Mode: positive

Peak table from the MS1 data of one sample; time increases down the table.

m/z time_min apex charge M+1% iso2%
780.548 14.58 4.1e1 - - -
257.265 14.58 3.6e1 - - -
598.420 14.59 1.2e2 - - -
583.420 14.59 9.6e1 - - -
634.420 14.59 8.4e1 - - -
432.256 14.59 7.9e1 - - -
381.243 14.59 6.6e1 - - -
184.983 14.59 4.9e1 - - -
601.425 14.60 1.7e2 - - -
618.425 14.60 1.6e2 - - -
801.476 14.60 1.4e2 1 47 -
632.407 14.60 6.8e1 - - -
655.400 14.60 5.1e1 - - -
635.411 14.60 4.7e1 - - -
469.292 14.60 4.2e1 - - -
367.260 14.60 4.1e1 - - -
317.209 14.60 3.9e1 - - -
571.474 14.60 8.4e1 - - -
581.404 14.60 8.2e1 1 47 -
785.485 14.60 4.5e1 - - -
315.193 14.60 4.4e1 - - -
512.239 14.60 3.8e1 2 50 -
707.462 14.61 7.9e1 - - -
723.434 14.62 4.3e1 - - -
557.393 14.62 4.2e1 - - -
571.470 14.63 9.3e1 - - -
989.544 14.63 6.2e1 - - -
639.407 14.63 5.5e1 - - -
761.474 14.63 5.3e1 - - -
897.523 14.63 4.2e1 - - -
671.301 14.63 3.9e1 - - -
627.463 14.63 3.7e1 - - -
656.429 14.64 7.1e1 1 68 -
584.425 14.64 6.4e1 - - -
383.259 14.64 4.2e1 - - -
582.412 14.64 3.8e1 - - -
755.454 14.65 7.8e1 - - -
602.429 14.65 5.6e1 - - -
619.427 14.65 5.5e1 - - -
829.501 14.65 5.1e1 - - -
643.284 14.65 4.8e1 - - -
650.423 14.65 4.7e1 - - -
236.166 14.65 3.7e1 - - -
609.408 14.66 4.5e1 - - -
557.405 14.66 3.7e1 - - -
177.054 14.66 6.7e1 - - -
294.247 14.66 4.1e1 - - -
710.512 14.66 3.8e1 - - -
263.859 14.67 7.6e1 - - -
497.310 14.67 5.3e1 - - -
451.291 14.67 4.0e1 - - -
704.439 14.67 3.6e1 - - -
796.514 14.68 5.7e1 - - -
619.417 14.68 3.8e1 - - -
278.249 14.69 1.7e2 - - -
571.478 14.69 8.2e1 1 50 -
766.506 14.69 6.7e1 - - -
328.247 14.69 6.6e1 - - -
389.186 14.69 6.0e1 2 44 -
432.252 14.69 5.8e1 - - -
310.240 14.70 1.6e2 1 31 -
738.480 14.70 1.2e2 1 56 -
264.867 14.70 1.1e2 - - -
721.450 14.70 1.0e2 - - -
643.458 14.70 7.4e1 - - -
627.285 14.70 6.7e1 - - -
450.276 14.70 5.5e1 - - -
265.185 14.70 5.3e1 - - -
812.522 14.70 4.7e1 1 55 -
822.536 14.70 4.6e1 - - -
279.247 14.70 3.8e1 - - -
264.541 14.71 1.6e2 - - -
738.490 14.71 1.1e2 - - -
639.286 14.71 6.6e1 - - -
238.182 14.71 6.2e1 - - -
597.433 14.71 1.3e2 - - -
740.508 14.71 5.7e1 - - -
293.235 14.71 5.6e1 - - -
752.499 14.71 4.8e1 - - -
294.242 14.71 4.8e1 - - -
990.551 14.72 4.5e1 - - -
729.441 14.72 4.1e1 - - -
839.503 14.72 3.8e1 - - -
417.193 14.72 3.7e1 - - -
759.423 14.73 1.6e2 1 44 -
745.452 14.73 1.0e2 - - -
655.288 14.73 4.2e1 - - -
265.071 14.74 6.1e1 - - -
703.437 14.74 4.9e1 - - -
780.537 14.74 3.8e1 - - -
598.416 14.75 6.5e1 - - -
795.513 14.76 6.7e1 - - -
705.448 14.76 5.7e1 - - -
326.234 14.77 5.0e1 - - -
263.555 14.77 4.1e1 - - -
265.261 14.77 7.5e1 - - -
794.509 14.78 1.3e2 - - -
655.293 14.78 4.8e1 - - -
243.886 14.79 5.9e1 - - -
756.465 14.79 4.7e1 - - -
